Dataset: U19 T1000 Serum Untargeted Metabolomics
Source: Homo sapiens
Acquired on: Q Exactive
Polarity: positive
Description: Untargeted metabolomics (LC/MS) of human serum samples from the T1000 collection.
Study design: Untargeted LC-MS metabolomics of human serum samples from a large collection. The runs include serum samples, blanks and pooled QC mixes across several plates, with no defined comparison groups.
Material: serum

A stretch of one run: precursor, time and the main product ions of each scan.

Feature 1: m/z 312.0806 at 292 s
# mass,Rel. Int.
312.0805,100.0
297.0571,10.5
274.0940,5.0
268.2638,10.8
248.9010,11.5
135.1171,8.4
123.1170,5.2
109.1016,6.2
107.9671,4.8
95.0857,7.1
91.8927,6.4
91.8903,6.4
90.9768,9.8
81.0703,9.4
